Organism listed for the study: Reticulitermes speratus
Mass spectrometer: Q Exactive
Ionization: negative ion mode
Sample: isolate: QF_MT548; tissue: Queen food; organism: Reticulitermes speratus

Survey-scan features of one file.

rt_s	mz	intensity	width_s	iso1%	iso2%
3030	496.7929	3.2e4	8	-	-
3030	465.7895	3.0e4	8	18	100
3030	537.7720	2.8e4	8	-	-
3030	535.7960	2.7e4	9	-	-
3030	537.7956	2.4e4	8	-	-
3030	366.9076	2.3e4	8	-	-
3030	348.8614	2.2e4	9	-	-
3030	584.7503	2.2e4	8	-	-
3030	507.8008	2.1e4	8	-	-
3030	571.8890	2.1e4	8	-	-
3030	483.8364	2.0e4	8	34	-
3030	390.8724	2.0e4	18	28	-
3030	436.8176	2.0e4	8	-	-
3030	509.8002	2.0e4	8	-	-
3030	623.7535	1.9e4	8	-	-
3030	515.7903	1.7e4	9	-	-
3030	637.7083	1.7e4	8	-	-
3030	416.8483	1.7e4	22	-	-
3030	463.7710	1.7e4	8	-	-
3030	568.7760	1.6e4	8	-	-
3030	514.8398	1.5e4	9	-	-
3030	660.7138	1.5e4	8	-	-
3030	533.7777	1.4e4	8	-	-
3030	543.7849	1.4e4	8	-	-
3030	586.7462	1.3e4	9	-	-
3030	595.7579	1.3e4	8	-	-
3030	656.7193	1.3e4	9	-	-
3030	607.7789	1.3e4	9	-	-
3030	420.8426	1.3e4	25	-	-
3030	549.7517	1.2e4	8	-	-
3030	432.8229	1.2e4	9	-	-
3030	529.8053	1.2e4	11	-	-
3030	621.7343	1.2e4	8	-	-
3030	551.7505	1.1e4	9	-	-
3030	236.9306	1.1e4	54	-	-
3030	479.7448	1.1e4	9	-	-
3030	652.7381	1.0e4	8	-	-
3030	504.7820	1.0e4	9	-	-
3030	395.7829	8.9e3	8	-	-
3030	441.7890	8.9e3	11	-	-
3030	637.8052	8.7e3	9	-	-
3030	350.8598	8.5e3	14	-	-
3046	555.8419	1.9e4	11	-	-
3046	656.7192	1.4e4	11	-	-
3046	496.7925	1.4e4	13	-	-
3046	515.7902	9.8e3	11	-	-
3049	557.8370	6.3e4	8	-	-
3049	500.7876	5.8e4	8	-	-
3049	469.7839	5.4e4	10	10	-
3049	511.7951	3.4e4	8	26	-
3049	498.7882	2.7e4	11	-	-
3049	553.7460	2.3e4	10	-	-
3049	553.8427	2.2e4	8	-	-
3049	502.7828	2.1e4	13	-	-
3049	463.7711	8.6e3	7	-	-
3051	533.8128	1.2e4	56	-	-
3058	500.7875	6.1e4	6	-	-
3058	557.8369	5.8e4	6	-	-
3058	469.7839	4.5e4	6	-	-
3058	539.7905	3.2e4	13	-	-
3058	511.7951	3.1e4	7	-	-
3058	555.8418	1.2e4	9	-	-
3058	507.8049	9.5e3	7	-	-
3058	537.7717	8.6e3	7	-	-
3073	557.8369	4.2e4	12	-	-
3073	500.7875	3.5e4	12	-	-
3073	469.7839	3.1e4	14	9	-
3073	511.7950	1.6e4	12	-	-
3073	553.7458	1.4e4	12	-	-
3103	502.7828	3.3e4	11	-	-
3103	656.7189	2.3e4	7	-	-
3103	497.7907	2.3e4	7	-	-
3103	465.7895	1.9e4	7	-	-
3103	467.7885	1.4e4	13	-	-
3103	509.8010	1.1e4	7	-	-
3103	470.7855	1.1e4	7	-	-
3103	515.7907	1.0e4	7	-	-
3115	479.7448	8.4e3	17	-	-
3132	436.8174	1.0e4	16	-	-
3132	637.7084	9.6e3	16	-	-
3134	537.7720	1.6e4	15	14	-
3134	623.7530	1.3e4	13	-	-
3136	470.7856	1.0e4	15	-	-
3137	463.7708	9.7e3	18	-	-
3139	539.7905	6.8e4	13	23	11
3139	511.7950	6.4e4	15	26	10
3139	553.8423	5.5e4	13	30	-
3139	496.7927	2.9e4	14	-	-
3139	553.7459	2.8e4	16	-	-
3139	497.7904	2.4e4	15	-	-
3139	558.8391	2.3e4	13	-	-
3139	465.7892	2.2e4	13	15	76
3139	584.7495	1.9e4	13	-	-
3139	571.8893	1.9e4	15	17	-
3139	537.7951	1.8e4	13	-	-
3139	509.7999	1.4e4	13	-	-
3139	483.8359	1.2e4	15	-	-
3139	514.8394	1.2e4	13	-	-
3139	535.7957	1.1e4	13	-	-
3139	595.7575	1.1e4	13	-	-
3139	656.7191	1.1e4	15	-	-
3139	551.8472	1.1e4	13	-	-
3139	621.7340	1.1e4	15	-	-
3139	586.7458	1.0e4	13	-	-
3139	568.7755	9.8e3	15	-	-
3139	607.7788	8.8e3	19	-	-
3139	551.7508	8.7e3	21	-	-
3170	312.1738	1.9e4	296	-	-
3175	539.7906	9.5e4	21	20	-
3175	555.8420	4.3e4	21	-	-
3175	515.7905	1.8e4	23	-	-
3175	623.7533	1.8e4	21	30	-
3175	509.8001	1.7e4	21	-	-
3175	551.8475	1.3e4	23	-	-
3175	513.7965	9.5e3	18	-	-
3175	652.7240	8.1e3	11	-	-
3176	497.7906	4.7e4	21	-	-
3176	348.8612	3.4e4	24	-	-
3176	465.7894	2.9e4	23	22	-
3178	535.7960	2.1e4	19	-	-
3178	504.7814	1.2e4	23	-	-
3178	621.7344	1.0e4	25	-	-
3180	549.7518	1.2e4	23	-	-
3180	541.7919	9.5e3	21	-	-
3181	537.7953	1.7e4	23	-	-
3181	595.7577	1.3e4	25	-	-
3181	568.7756	1.1e4	23	-	-
3184	511.7952	9.3e4	23	23	-
3184	553.7460	5.6e4	21	14	10
3184	366.9076	3.5e4	19	-	-
3184	543.7851	1.9e4	21	-	-
3184	436.8174	1.8e4	23	-	-
3184	479.7452	1.6e4	23	-	-
3184	432.8231	1.6e4	24	27	-
3184	350.8599	1.2e4	23	-	-
3184	499.7901	1.2e4	23	-	-
3184	551.7505	1.2e4	21	-	-
3184	514.8397	1.1e4	23	-	-
3184	607.7788	1.0e4	21	-	-
3184	395.7827	8.3e3	29	-	-
3186	553.8427	7.9e4	23	27	-
3186	496.7929	5.0e4	21	-	-
3186	656.7190	2.9e4	23	33	36
3186	467.7886	2.9e4	21	-	-
3186	584.7498	2.8e4	21	-	-
3186	537.7722	2.6e4	21	-	-
3186	507.8004	2.6e4	23	31	-
3186	571.8892	2.5e4	23	-	-
3186	483.8362	2.4e4	19	-	-
3186	660.7137	2.3e4	21	-	-
3186	463.7708	1.7e4	21	-	-
3186	637.7084	1.7e4	23	-	-
3186	533.7775	1.3e4	21	-	-
3186	518.2400	1.1e4	23	-	-
3186	413.7938	1.1e4	23	-	-
3186	440.9269	1.0e4	21	-	-
3186	462.0348	1.0e4	27	-	-
3186	504.8047	9.8e3	23	-	-
3186	425.9925	9.1e3	32	-	-
3213	358.8532	9.2e3	36	-	-
3226	326.1894	1.5e4	452	-	-
3226	340.2050	1.1e4	78	-	-
3247	508.2105	1.2e4	13	-	-
3254	656.7190	3.6e4	23	-	-
3254	501.7894	3.0e4	90	-	-
3254	483.8362	2.3e4	51	-	-
3254	507.8005	2.1e4	53	34	-
3254	512.7965	2.0e4	58	-	-
3254	568.7756	1.4e4	25	-	-
3254	551.8472	1.4e4	24	-	-
3254	533.7778	1.3e4	27	-	-
3254	517.7774	1.1e4	33	-	-
3254	654.7250	1.0e4	24	-	-
3254	668.7117	9.0e3	46	-	-
3254	652.7250	8.7e3	51	-	-
3254	395.7828	8.3e3	51	-	-
3256	390.8726	2.9e4	49	-	-
3256	554.8442	2.0e4	51	-	-
3256	623.7532	1.6e4	51	33	-
3256	413.7938	9.5e3	53	-	-
3270	504.8050	9.0e3	32	-	-
3276	239.1297	9.5e3	1016	-	-
3278	539.7905	9.5e4	49	23	-
3278	553.7460	7.4e4	48	12	9
3278	323.9986	7.3e4	32	10	-
3278	497.7906	4.7e4	53	-	-
3278	366.9075	3.6e4	23	-	-
3278	348.8612	3.0e4	81	-	-
3278	313.9699	2.8e4	40	-	-
3278	436.8176	2.5e4	25	-	-
3278	518.2399	2.1e4	11	-	-
3278	361.9725	2.0e4	20	-	-
3278	420.8428	1.9e4	49	-	-
3278	551.7506	1.9e4	14	-	-
3278	349.9469	1.9e4	23	-	-
3278	504.0819	1.9e4	15	21	-
3278	242.1770	1.8e4	424	-	-
3278	350.8600	1.6e4	18	-	-
3278	549.7519	1.5e4	15	-	-
3278	582.7504	1.4e4	48	-	-
3278	508.2107	1.3e4	9	-	-
3278	400.8728	1.3e4	26	-	-
3278	621.7345	1.3e4	40	-	-
3278	607.7786	1.2e4	32	-	-
3278	389.8281	1.2e4	26	-	-
3278	462.0349	1.2e4	80	24	-
3278	374.0278	1.2e4	20	-	-
3278	317.9282	1.1e4	71	-	-
3278	581.7525	1.1e4	17	-	-
3278	440.9271	1.0e4	27	-	-
3278	658.7191	9.8e3	17	-	-
3278	303.9410	9.6e3	18	-	-
3278	524.8893	8.9e3	12	-	-
3278	379.8645	8.8e3	19	-	-
3278	451.8710	8.3e3	24	-	-
3278	450.8697	8.1e3	19	-	-
3280	511.7952	8.7e4	53	-	-
3280	553.8427	7.9e4	92	-	-
3280	502.7826	7.5e4	92	17	-
3280	555.8418	5.9e4	48	15	-
3280	496.7928	5.0e4	53	-	-
3280	571.8892	3.3e4	46	23	-
3280	465.7894	3.3e4	49	-	-
3280	467.7885	3.2e4	49	10	-
3280	584.7498	2.8e4	48	-	-
3280	660.7136	2.4e4	15	29	-
3280	479.7450	2.4e4	15	-	-
3280	543.7852	2.3e4	49	20	-
3280	537.7720	2.2e4	48	-	-
3280	515.7905	2.2e4	53	-	-
3280	637.7085	2.0e4	15	-	-
3280	537.7953	1.8e4	23	-	-
3280	463.7711	1.6e4	31	-	-
3280	595.7575	1.5e4	40	-	-
3280	351.9438	1.2e4	25	-	-
3280	641.7989	1.1e4	27	-	-
3280	567.7987	8.9e3	20	-	-
3280	315.9665	8.4e3	21	-	-
3282	432.8231	1.9e4	78	-	-
3282	373.8536	1.0e4	47	-	-
3282	520.7795	8.2e3	19	-	-
3284	261.8936	8.1e3	25	-	-
3287	499.7902	1.4e4	75	-	-
3287	513.7956	9.2e3	20	-	-
3288	514.8396	1.1e4	49	-	-
3288	586.7458	1.1e4	49	-	-
3288	328.9859	8.7e3	92	-	-
3305	621.7342	1.0e4	15	-	-
3307	660.7138	1.9e4	15	-	-
3321	441.7890	1.2e4	15	-	-
3321	391.8733	8.4e3	47	-	-
3322	342.8791	1.3e4	37	-	-
3322	426.8411	1.3e4	22	-	-
3324	498.7880	8.5e4	95	-	-
3324	509.8002	2.1e4	15	-	-
3324	656.7192	1.9e4	21	-	-
3324	535.7959	1.7e4	64	-	-
3324	504.7818	1.3e4	17	-	-
3324	541.7914	1.0e4	22	-	-
3324	490.7585	8.5e3	17	-	-
3329	307.8574	2.1e4	22	-	-
3329	258.9170	1.7e4	52	-	-
3329	358.8532	1.5e4	75	-	-
3329	274.8912	1.2e4	84	-	-
3329	336.8605	8.3e3	19	-	-
3345	508.2113	1.0e4	7	-	-
3372	656.7194	2.5e4	6	25	-
3372	654.7251	8.1e3	14	-	-
3409	316.8958	1.3e4	187	-	-
3409	635.7137	8.2e3	25	-	-
3411	512.7966	1.7e4	29	-	-
3411	441.7889	1.1e4	59	-	-
3411	437.9924	9.9e3	53	-	-
3411	325.0003	8.9e3	9	-	-
3415	572.8919	9.4e3	25	-	-
3420	232.9319	3.3e4	218	-	-
3420	507.8005	2.2e4	27	25	-
3420	660.7139	2.1e4	29	27	-
3420	554.8442	1.9e4	25	-	-
3420	419.9874	1.0e4	84	-	-
3420	486.7745	8.9e3	30	-	-
3420	349.8694	8.2e3	25	-	-
3421	656.7192	3.0e4	28	-	-
3421	559.8408	1.8e4	25	-	-
3421	271.9226	1.7e4	32	-	-
3421	551.8475	1.6e4	27	-	-
3421	451.2949	1.3e4	8	-	-
3421	520.7789	1.2e4	14	-	-
3421	405.8492	1.1e4	23	-	-
3421	567.7987	1.0e4	27	-	-
3421	537.9287	9.0e3	26	-	-
3421	516.7873	8.6e3	25	-	-
3421	466.7904	8.3e3	21	-	-
3421	637.8049	8.3e3	23	-	-
3423	461.8106	8.9e3	16	-	-
3423	431.9992	8.7e3	84	-	-
3423	299.1512	8.2e3	27	-	-
3425	571.8894	3.8e4	29	-	-
3425	535.7962	2.0e4	23	36	-
3425	623.7535	1.8e4	25	-	-
3425	582.7500	1.6e4	14	-	-
3425	549.7518	1.4e4	23	-	-
3425	508.2112	1.4e4	12	-	-
3425	641.7984	1.2e4	25	-	-
3425	533.7776	1.0e4	23	-	-
3425	556.8443	1.0e4	28	-	-
3425	512.8394	9.4e3	14	-	-
3425	450.8696	9.1e3	12	-	-
3425	276.8912	8.9e3	83	-	-
3425	334.9575	8.3e3	36	-	-
3427	465.7897	3.2e4	27	-	-
3427	637.7085	2.9e4	17	-	-
3427	463.7710	2.5e4	25	-	-
3427	537.7952	2.2e4	14	-	-
3427	499.7905	2.1e4	23	-	-
3427	540.7922	2.0e4	25	-	-
3427	503.7848	1.5e4	28	-	-
3427	413.7938	1.3e4	28	-	-
3427	504.7824	1.2e4	23	-	-
3427	393.8221	1.1e4	119	-	-
3427	517.7775	9.8e3	23	-	-
3427	494.7952	9.1e3	27	-	-
3427	386.9949	9.1e3	25	-	-
3427	588.7672	8.6e3	11	-	-
3427	331.9806	8.5e3	33	-	-
3427	481.8410	8.3e3	27	-	-
3442	350.9316	1.2e4	61	-	-
3446	251.9834	1.3e4	106	-	-
3446	442.8153	1.2e4	40	-	-
3448	496.7926	5.1e4	30	-	-
3448	543.7851	2.8e4	30	-	-
3448	462.0347	2.2e4	28	-	-
3448	504.0820	2.0e4	21	19	-
3448	349.9469	1.9e4	70	-	-
3448	453.9667	1.8e4	45	-	-
3448	551.7507	1.7e4	28	-	-
3448	559.8409	1.6e4	28	-	-
3448	504.7822	1.3e4	21	-	-
3448	484.8366	1.1e4	28	-	-
3448	516.7863	8.8e3	26	-	-
3448	324.9663	8.7e3	18	-	-
3448	229.9213	8.1e3	93	-	-
3449	332.8851	1.5e4	54	-	-
3449	566.7766	9.3e3	28	-	-
3449	555.7460	8.8e3	57	-	-
3451	331.0016	5.1e4	1400	-	-
3451	237.9311	9.3e3	71	-	-
3453	511.7952	9.5e4	30	-	-
3453	315.8945	8.7e4	211	-	-
3453	539.7905	8.5e4	28	26	-
3453	467.7885	4.3e4	28	-	-
3453	584.7497	3.5e4	30	-	-
3453	225.8979	3.0e4	106	-	-
3453	465.7896	3.0e4	28	20	-
3453	535.7957	2.8e4	18	-	-
3453	656.7187	2.6e4	28	-	-
3453	299.9621	1.8e4	63	-	-
3453	595.7575	1.7e4	27	-	-
3453	586.7460	1.5e4	25	-	-
3453	317.9282	1.5e4	33	-	-
3453	508.2107	1.3e4	20	-	-
3453	351.9439	1.3e4	28	-	-
3453	514.8397	1.2e4	30	-	-
3453	405.8494	1.1e4	61	-	-
3453	556.8447	1.1e4	27	-	-
3453	554.7481	1.1e4	30	-	-
3453	607.7785	1.1e4	21	-	-
3453	450.8696	1.1e4	18	-	-
3453	637.8048	1.1e4	25	-	-
3453	410.8663	1.0e4	21	-	-
3453	388.8788	1.0e4	23	-	-
3453	400.8585	1.0e4	83	-	-
3453	477.7497	9.0e3	9	-	-
3453	384.8840	8.2e3	76	-	-
3453	481.8405	8.1e3	14	-	-
3455	264.0314	3.8e4	146	11	-
3455	390.8726	3.0e4	64	-	-
3455	241.9472	1.8e4	90	-	-
3455	317.8926	1.2e4	46	-	-
3455	368.0090	1.0e4	63	-	-
3455	468.0185	1.0e4	18	-	-
3455	285.9099	8.9e3	23	-	-
3456	252.9173	2.2e4	96	-	-
3456	229.9379	1.4e4	148	-	-
3456	362.9133	1.1e4	23	-	-
3458	323.9986	9.6e4	28	-	-
3458	553.7459	9.1e4	30	-	-
3458	553.8427	8.8e4	28	22	71
3458	502.7826	7.9e4	30	-	-
3458	281.9513	6.4e4	30	-	-
3458	384.0567	6.3e4	57	18	-
3458	359.9758	6.2e4	30	-	-
3458	399.8567	5.3e4	208	-	-
3458	497.7905	5.1e4	28	-	-
3458	366.9076	4.8e4	20	31	-
3458	342.0093	4.7e4	121	-	-
3458	327.9572	4.3e4	103	12	-
3458	313.9699	4.0e4	21	11	38
3458	348.8611	3.9e4	28	-	-
3458	266.9696	3.7e4	130	-	-
